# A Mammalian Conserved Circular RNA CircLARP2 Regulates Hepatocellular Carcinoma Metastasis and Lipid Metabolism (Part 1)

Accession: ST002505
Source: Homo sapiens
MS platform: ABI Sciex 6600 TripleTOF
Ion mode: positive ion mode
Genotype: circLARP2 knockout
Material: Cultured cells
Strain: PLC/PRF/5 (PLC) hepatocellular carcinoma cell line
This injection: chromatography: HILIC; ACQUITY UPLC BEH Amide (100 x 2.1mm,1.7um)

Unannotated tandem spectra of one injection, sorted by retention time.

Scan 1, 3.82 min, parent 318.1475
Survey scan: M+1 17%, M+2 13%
<mzs>95.084 155.050 198.091 97.014 123.077 123.081 140.103 189.039 198.116 215.116 215.137 55.016 67.053 76.032</mzs>
<intensities>100 100 100 50 50 50 50 50 50 50 50 25 25 25</intensities>

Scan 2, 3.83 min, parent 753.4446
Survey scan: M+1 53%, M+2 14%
<mzs>184.070 675.488 709.449 709.494 666.381 666.417 675.531</mzs>
<intensities>100 43 25 17 8 8 8</intensities>

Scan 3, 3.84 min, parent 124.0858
<mzs>42.033 83.063 80.048 83.000 77.036 81.040 81.051 82.047</mzs>
<intensities>100 100 50 50 25 25 25 25</intensities>

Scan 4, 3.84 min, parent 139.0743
<mzs>66.028 94.064 95.071 56.960 69.006 78.038 79.033 79.054 83.041 93.041 96.065 96.074 139.070</mzs>
<intensities>100 100 100 50 50 50 50 50 50 50 50 50 50</intensities>

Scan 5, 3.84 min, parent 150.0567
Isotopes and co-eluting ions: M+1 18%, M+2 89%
<mzs>61.011 56.053 79.048 80.054 87.019 104.051 105.040 122.065</mzs>
<intensities>100 50 50 50 50 50 50 50</intensities>

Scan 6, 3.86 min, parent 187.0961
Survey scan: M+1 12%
<mzs>127.954 43.015 58.993 81.039 81.047 83.055 83.064 103.029 104.043 159.067</mzs>
<intensities>100 50 50 50 50 50 50 50 50 50</intensities>

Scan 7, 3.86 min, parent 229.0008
<mzs>183.094 115.965 56.963 67.049 81.068 93.058 115.051 139.077 142.046 146.050 146.063 169.065 211.094</mzs>
<intensities>100 11 6 6 6 6 6 6 6 6 6 6 6</intensities>

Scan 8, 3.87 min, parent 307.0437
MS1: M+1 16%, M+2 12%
<mzs>119.048 165.053 123.041 125.079</mzs>
<intensities>100 100 50 50</intensities>

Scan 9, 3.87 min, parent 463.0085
<mzs>250.990 463.010 234.997 342.024 70.063 252.966 272.975</mzs>
<intensities>100 13 8 8 4 4 4</intensities>

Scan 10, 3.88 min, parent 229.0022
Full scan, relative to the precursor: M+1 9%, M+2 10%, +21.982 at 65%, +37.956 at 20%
<mzs>183.094 74.937 98.963 115.958 67.053 68.049 93.056 115.052 126.030 126.036 139.017 139.026 139.084 142.064</mzs>
<intensities>100 21 21 21 10 10 10 10 10 10 10 10 10 10</intensities>

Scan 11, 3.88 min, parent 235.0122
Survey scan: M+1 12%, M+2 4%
<mzs>75.060 119.998 189.016 43.016 57.030 73.026 82.070 86.006 86.050 99.008 100.013 100.022 104.051 121.952</mzs>
<intensities>100 100 100 50 50 50 50 50 50 50 50 50 50 50</intensities>

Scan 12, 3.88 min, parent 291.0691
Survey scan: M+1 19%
<mzs>159.028 152.069 168.003</mzs>
<intensities>100 19 19</intensities>

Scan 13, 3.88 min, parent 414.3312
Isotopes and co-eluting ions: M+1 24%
<mzs>129.105 130.084 414.325 88.019 104.107 129.097 147.109 174.032 186.072 191.046 204.137 76.037 84.075 130.052</mzs>
<intensities>100 100 100 50 50 50 50 50 50 50 50 25 25 25</intensities>

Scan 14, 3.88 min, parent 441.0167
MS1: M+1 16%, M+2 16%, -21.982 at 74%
<mzs>441.014 250.985 395.056 411.983 191.046 191.064 250.968 351.046 395.016 412.011 88.019 174.021 325.992 326.013</mzs>
<intensities>100 43 26 26 17 17 17 17 17 17 9 9 9 9</intensities>

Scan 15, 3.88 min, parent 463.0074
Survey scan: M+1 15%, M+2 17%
<mzs>250.988 235.012 463.004 245.127 342.016 342.035 373.046</mzs>
<intensities>100 20 20 5 5 5 5</intensities>

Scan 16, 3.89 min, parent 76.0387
<mzs>58.996 42.035</mzs>
<intensities>100 50</intensities>

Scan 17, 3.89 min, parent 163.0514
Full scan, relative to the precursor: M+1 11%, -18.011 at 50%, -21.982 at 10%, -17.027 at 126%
<mzs>44.048 45.055 108.045 135.051 68.013</mzs>
<intensities>100 100 100 67 33</intensities>

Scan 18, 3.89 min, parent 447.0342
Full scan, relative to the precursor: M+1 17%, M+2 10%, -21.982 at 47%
<mzs>235.010 447.039 256.985 183.141 189.030 211.112 234.285</mzs>
<intensities>100 31 8 4 4 4 4</intensities>

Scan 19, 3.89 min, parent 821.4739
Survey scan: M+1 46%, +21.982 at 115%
<mzs>821.480 690.385 690.356 690.426 619.319 548.324 619.364 803.439 435.234 548.285 619.392 672.364 387.243 435.205</mzs>
<intensities>100 54 40 40 32 24 24 24 16 16 16 16 8 8</intensities>

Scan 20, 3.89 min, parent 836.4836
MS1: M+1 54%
<mzs>836.490 184.067 651.555 821.480 646.057 651.494 651.590 777.429 802.484 833.818 833.846</mzs>
<intensities>100 9 7 5 2 2 2 2 2 2 2</intensities>

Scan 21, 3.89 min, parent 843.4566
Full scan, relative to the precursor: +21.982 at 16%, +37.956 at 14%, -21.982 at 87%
<mzs>843.446 840.844 653.008 836.469 836.510 840.763 840.799</mzs>
<intensities>100 5 2 2 2 2 2</intensities>

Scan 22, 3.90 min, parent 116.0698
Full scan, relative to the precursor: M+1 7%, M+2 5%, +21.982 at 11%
<mzs>70.072 59.989</mzs>
<intensities>100 50</intensities>

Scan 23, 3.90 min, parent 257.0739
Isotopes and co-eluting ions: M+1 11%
<mzs>125.077 257.075 155.057</mzs>
<intensities>100 100 50</intensities>

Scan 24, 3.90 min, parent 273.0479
<mzs>152.068 116.030 150.062 210.090 219.077</mzs>
<intensities>100 50 50 50 50</intensities>

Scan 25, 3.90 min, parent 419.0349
<mzs>184.072 228.996 419.035 60.083 185.082 239.080 304.028 373.060 375.052 67.051 70.063 86.093 95.085 97.068</mzs>
<intensities>100 70 63 16 16 16 16 16 16 8 8 8 8 8</intensities>

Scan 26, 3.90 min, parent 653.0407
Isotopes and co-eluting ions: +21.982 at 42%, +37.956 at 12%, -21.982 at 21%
<mzs>653.037 441.022 462.970 463.022 443.005 447.022</mzs>
<intensities>100 24 24 24 12 12</intensities>

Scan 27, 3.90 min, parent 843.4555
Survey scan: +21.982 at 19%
<mzs>843.462 843.385 843.058 843.087 843.221</mzs>
<intensities>100 6 4 4 2</intensities>

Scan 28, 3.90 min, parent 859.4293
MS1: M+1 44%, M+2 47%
<mzs>859.433 843.454 843.478 843.413 843.531 856.774</mzs>
<intensities>100 7 7 3 3 3</intensities>

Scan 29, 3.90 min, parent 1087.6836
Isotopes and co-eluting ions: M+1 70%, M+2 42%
<mzs>1084.337 859.449</mzs>
<intensities>100 50</intensities>

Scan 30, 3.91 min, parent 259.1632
<mzs>84.076 129.097 171.145 55.054 70.060 104.903 116.069 154.117 156.030</mzs>
<intensities>100 50 50 25 25 25 25 25 25</intensities>

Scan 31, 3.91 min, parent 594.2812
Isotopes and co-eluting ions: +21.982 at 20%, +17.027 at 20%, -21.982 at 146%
<mzs>594.286 184.070 489.229 507.236</mzs>
<intensities>100 10 10 10</intensities>

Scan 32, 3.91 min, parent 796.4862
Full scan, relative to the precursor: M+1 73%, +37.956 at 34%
<mzs>184.072 606.216</mzs>
<intensities>100 40</intensities>

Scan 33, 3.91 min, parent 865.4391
<mzs>865.446 653.001 796.492</mzs>
<intensities>100 25 25</intensities>

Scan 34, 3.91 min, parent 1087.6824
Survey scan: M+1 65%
<mzs>1087.699 1084.281</mzs>
<intensities>100 3</intensities>

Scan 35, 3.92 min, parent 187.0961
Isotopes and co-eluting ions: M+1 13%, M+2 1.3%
<mzs>81.047 57.066 70.067 72.075 85.021 104.041 159.069</mzs>
<intensities>100 25 25 25 25 25 25</intensities>

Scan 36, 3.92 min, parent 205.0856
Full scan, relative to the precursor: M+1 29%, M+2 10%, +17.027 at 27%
<mzs>102.020 60.986 71.057 85.007 85.015 102.030 118.015 118.064 146.060 159.053 164.007</mzs>
<intensities>100 33 33 33 33 33 33 33 33 33 33</intensities>

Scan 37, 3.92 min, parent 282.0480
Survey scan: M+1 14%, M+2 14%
<mzs>85.022 128.000 137.043 150.961 165.058 264.274</mzs>
<intensities>100 100 100 100 100 100</intensities>

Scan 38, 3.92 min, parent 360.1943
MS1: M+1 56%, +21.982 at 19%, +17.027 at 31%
<mzs>70.062 86.102 86.092 183.145 211.966 228.097 229.142 247.105</mzs>
<intensities>100 50 25 25 25 25 25 25</intensities>

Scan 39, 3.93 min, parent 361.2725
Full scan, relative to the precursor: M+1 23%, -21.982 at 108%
<mzs>95.086 129.054 67.051 70.063 71.062 91.051 99.084 107.087 133.092 184.154 271.118</mzs>
<intensities>100 100 50 50 50 50 50 50 50 50 50</intensities>

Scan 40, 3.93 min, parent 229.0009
<mzs>183.094 98.963 125.071 139.079 67.051 74.940 97.989 99.008 100.991 115.058 126.033 128.979 142.069 168.074</mzs>
<intensities>100 30 30 30 15 15 15 15 15 15 15 15 15 15</intensities>

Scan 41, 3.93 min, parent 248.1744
<mzs>85.026 86.028 87.031 124.089 125.093 85.063 137.058 189.099</mzs>
<intensities>100 42 42 21 21 11 11 11</intensities>

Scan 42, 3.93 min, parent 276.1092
<mzs>82.062 86.091 97.027 110.057 127.049 138.055 152.069 159.080 234.181 258.090</mzs>
<intensities>100 100 100 100 100 100 100 100 100 100</intensities>

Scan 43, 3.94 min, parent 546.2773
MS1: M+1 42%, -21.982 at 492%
<mzs>546.270 459.259 459.226 441.217 441.247 207.992 459.283 88.038 106.046 110.017 176.996 189.991 207.979 269.227</mzs>
<intensities>100 72 69 56 56 42 28 14 14 14 14 14 14 14</intensities>

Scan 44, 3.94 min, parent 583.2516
<mzs>583.253 297.129 155.005 341.292 155.014 555.263 565.271 566.214</mzs>
<intensities>100 19 13 13 6 6 6 6</intensities>

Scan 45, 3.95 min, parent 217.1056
<mzs>114.043 155.071 55.054 81.068 83.046 86.009</mzs>
<intensities>100 100 50 50 50 50</intensities>

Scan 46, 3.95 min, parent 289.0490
<mzs>152.028 157.060</mzs>
<intensities>100 100</intensities>

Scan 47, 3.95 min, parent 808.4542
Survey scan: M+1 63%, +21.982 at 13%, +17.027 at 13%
<mzs>808.453 184.068 772.761</mzs>
<intensities>100 14 7</intensities>

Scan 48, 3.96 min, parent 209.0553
<mzs>96.040 120.045</mzs>
<intensities>100 100</intensities>

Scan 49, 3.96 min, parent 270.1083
<mzs>150.055 207.068 179.087 139.080 96.080 122.053 136.061 138.050 196.114 224.105 225.102 253.076 57.068 71.089</mzs>
<intensities>100 53 32 24 16 16 16 16 16 16 16 16 8 8</intensities>

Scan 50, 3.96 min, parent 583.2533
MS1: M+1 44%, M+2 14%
<mzs>583.249 297.128 297.140 341.297 496.150</mzs>
<intensities>100 10 5 5 5</intensities>

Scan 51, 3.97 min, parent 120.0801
<mzs>74.059 102.091</mzs>
<intensities>100 100</intensities>

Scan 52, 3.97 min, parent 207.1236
<mzs>107.058 124.089 83.062 45.031 66.032 118.070 124.017 133.042</mzs>
<intensities>100 100 67 33 33 33 33 33</intensities>

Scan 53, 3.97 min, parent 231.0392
<mzs>70.062 111.027 67.053 76.933 82.064 111.019 117.957 128.047 128.058 189.109</mzs>
<intensities>100 100 50 50 50 50 50 50 50 50</intensities>

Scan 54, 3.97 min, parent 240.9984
<mzs>98.976 111.072 180.032</mzs>
<intensities>100 33 33</intensities>

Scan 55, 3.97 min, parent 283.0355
<mzs>122.076 134.070 136.066 144.054 151.095 72.081 81.042 124.086</mzs>
<intensities>100 100 100 100 100 50 50 50</intensities>

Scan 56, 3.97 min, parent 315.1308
<mzs>166.071 270.071 84.079 124.083 136.066 162.057 165.047 191.933</mzs>
<intensities>100 100 50 50 50 50 50 50</intensities>

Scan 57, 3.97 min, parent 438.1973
<mzs>239.149 279.169 133.076 220.081 220.097 279.145 408.175</mzs>
<intensities>100 100 50 50 50 50 50</intensities>

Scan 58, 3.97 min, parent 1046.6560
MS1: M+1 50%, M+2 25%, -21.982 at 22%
<mzs>1046.674 1046.279</mzs>
<intensities>100 5</intensities>

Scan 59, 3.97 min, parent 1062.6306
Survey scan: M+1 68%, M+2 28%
<mzs>1062.619 1046.647 1059.319 1059.356</mzs>
<intensities>100 4 2 2</intensities>

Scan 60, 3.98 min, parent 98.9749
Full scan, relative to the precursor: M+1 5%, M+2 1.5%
<mzs>55.055 81.048 42.035 54.986</mzs>
<intensities>100 67 33 33</intensities>

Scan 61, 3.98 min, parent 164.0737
<mzs>76.018 58.992 68.010 119.035 119.063</mzs>
<intensities>100 50 50 50 50</intensities>

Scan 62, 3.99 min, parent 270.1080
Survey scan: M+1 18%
<mzs>150.057 207.076 96.080 136.064 138.046 139.082 179.073 224.101 225.093 235.066 71.083 98.055 119.041 122.061</mzs>
<intensities>100 80 48 32 32 32 32 32 32 32 16 16 16 16</intensities>

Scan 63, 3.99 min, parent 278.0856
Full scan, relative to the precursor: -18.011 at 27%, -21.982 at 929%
<mzs>40.961 46.065</mzs>
<intensities>100 33</intensities>

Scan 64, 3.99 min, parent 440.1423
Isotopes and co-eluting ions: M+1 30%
<mzs>84.080</mzs>
<intensities>100</intensities>

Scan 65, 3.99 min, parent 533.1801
<mzs>278.080 278.066</mzs>
<intensities>100 34</intensities>

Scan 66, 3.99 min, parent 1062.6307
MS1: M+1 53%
<mzs>1062.642 112.886 294.060 533.334 1059.296</mzs>
<intensities>100 3 3 3 3</intensities>

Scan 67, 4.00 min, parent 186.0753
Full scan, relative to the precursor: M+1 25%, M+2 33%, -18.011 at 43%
<mzs>98.101 79.048</mzs>
<intensities>100 50</intensities>

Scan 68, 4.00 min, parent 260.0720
<mzs>110.074</mzs>
<intensities>100</intensities>

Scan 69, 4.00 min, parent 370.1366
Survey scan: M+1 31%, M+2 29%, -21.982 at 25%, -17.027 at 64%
<mzs>114.893 112.892 114.900</mzs>
<intensities>100 50 50</intensities>

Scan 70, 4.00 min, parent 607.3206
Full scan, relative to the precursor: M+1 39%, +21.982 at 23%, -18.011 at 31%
<mzs>365.287 365.297 98.983 155.005 273.249 291.272 365.335 109.098 121.097 149.129 290.268 317.050 589.295 589.347</mzs>
<intensities>100 100 50 50 50 50 50 25 25 25 25 25 25 25</intensities>

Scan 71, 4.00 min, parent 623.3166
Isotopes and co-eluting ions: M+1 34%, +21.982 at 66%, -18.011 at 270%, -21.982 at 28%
<mzs>363.302 363.286 623.308 289.251 271.232 271.248 335.059 443.241 155.003 155.015 159.115 163.157 205.194 264.998</mzs>
<intensities>100 99 83 47 31 31 31 31 16 16 16 16 16 16</intensities>

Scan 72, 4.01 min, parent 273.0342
<mzs>40.961 174.080 196.092</mzs>
<intensities>100 33 33</intensities>

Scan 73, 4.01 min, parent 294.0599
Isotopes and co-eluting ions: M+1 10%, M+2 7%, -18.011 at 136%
<mzs>147.046 85.044 104.054 56.047 72.081 84.040 87.023 105.048 117.069 122.023 148.047 217.056</mzs>
<intensities>100 67 67 33 33 33 33 33 33 33 33 33</intensities>

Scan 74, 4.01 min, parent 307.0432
<mzs>84.908 114.894</mzs>
<intensities>100 100</intensities>

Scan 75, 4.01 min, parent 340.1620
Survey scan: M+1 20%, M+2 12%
<mzs>84.911 83.081 95.091</mzs>
<intensities>100 14 14</intensities>

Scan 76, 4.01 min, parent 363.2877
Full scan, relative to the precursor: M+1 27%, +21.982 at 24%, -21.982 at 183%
<mzs>81.066 93.067 129.053 70.067</mzs>
<intensities>100 100 100 50</intensities>

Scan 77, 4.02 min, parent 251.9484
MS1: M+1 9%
<mzs>128.987 100.994 56.962 59.049 101.053</mzs>
<intensities>100 67 33 33 33</intensities>

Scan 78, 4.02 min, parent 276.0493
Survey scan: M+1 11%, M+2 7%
<mzs>128.105</mzs>
<intensities>100</intensities>

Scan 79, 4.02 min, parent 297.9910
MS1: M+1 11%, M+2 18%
<mzs>136.059 168.944 239.110 282.050</mzs>
<intensities>100 100 100 100</intensities>

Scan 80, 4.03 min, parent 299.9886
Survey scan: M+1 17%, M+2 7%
<mzs>40.959 40.963 86.908</mzs>
<intensities>100 100 50</intensities>

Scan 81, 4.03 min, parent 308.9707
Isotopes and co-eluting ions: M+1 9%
<mzs>122.072 170.060 262.985 112.891 170.068 188.073</mzs>
<intensities>100 100 67 33 33 33</intensities>

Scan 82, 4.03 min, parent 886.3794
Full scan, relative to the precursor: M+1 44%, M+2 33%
<mzs>827.277 827.294 314.002 703.302 703.320 883.576</mzs>
<intensities>100 80 20 20 20 20</intensities>

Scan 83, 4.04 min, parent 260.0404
<mzs>176.107</mzs>
<intensities>100</intensities>

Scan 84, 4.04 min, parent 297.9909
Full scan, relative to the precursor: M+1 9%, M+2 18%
<mzs>135.653 136.061 168.944</mzs>
<intensities>100 100 100</intensities>

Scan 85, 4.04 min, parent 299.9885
<mzs>40.961</mzs>
<intensities>100</intensities>

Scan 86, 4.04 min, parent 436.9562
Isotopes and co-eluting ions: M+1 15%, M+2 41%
<mzs>308.973 166.954 262.985 112.898 300.941 94.933 112.888 176.869 180.955 244.969 274.994 300.914 307.995 316.905</mzs>
<intensities>100 9 5 4 4 2 2 2 2 2 2 2 2 2</intensities>

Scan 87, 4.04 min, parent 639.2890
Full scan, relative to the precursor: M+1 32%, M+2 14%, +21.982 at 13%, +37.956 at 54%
<mzs>298.997 459.220 621.247 621.272 280.977 341.300 362.264 369.019 382.892 621.303 167.956 270.249 280.989 281.001</mzs>
<intensities>100 44 44 44 29 29 29 29 29 29 15 15 15 15</intensities>

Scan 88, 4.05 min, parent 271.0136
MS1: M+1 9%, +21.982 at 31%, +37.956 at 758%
<mzs>112.891</mzs>
<intensities>100</intensities>

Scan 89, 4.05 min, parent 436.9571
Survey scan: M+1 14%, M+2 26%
<mzs>308.971 166.956 112.895 262.983 180.963 300.946 176.878 274.975 316.900</mzs>
<intensities>100 6 4 4 3 3 1 1 1</intensities>

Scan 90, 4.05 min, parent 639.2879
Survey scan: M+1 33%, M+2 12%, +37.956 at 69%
<mzs>639.282 341.302 298.977 40.961 280.978 280.994 308.975 369.016 436.963 459.226 459.250 621.262 300.983 301.015</mzs>
<intensities>100 6 4 3 3 3 3 3 3 3 3 3 1 1</intensities>

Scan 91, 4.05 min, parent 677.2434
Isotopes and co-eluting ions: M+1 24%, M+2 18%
<mzs>677.245 497.197 497.175 318.947 166.958 320.935 420.847 578.958 639.250 639.314 308.980 318.972 319.947 352.887</mzs>
<intensities>100 19 12 8 3 3 3 3 3 3 1 1 1 1</intensities>
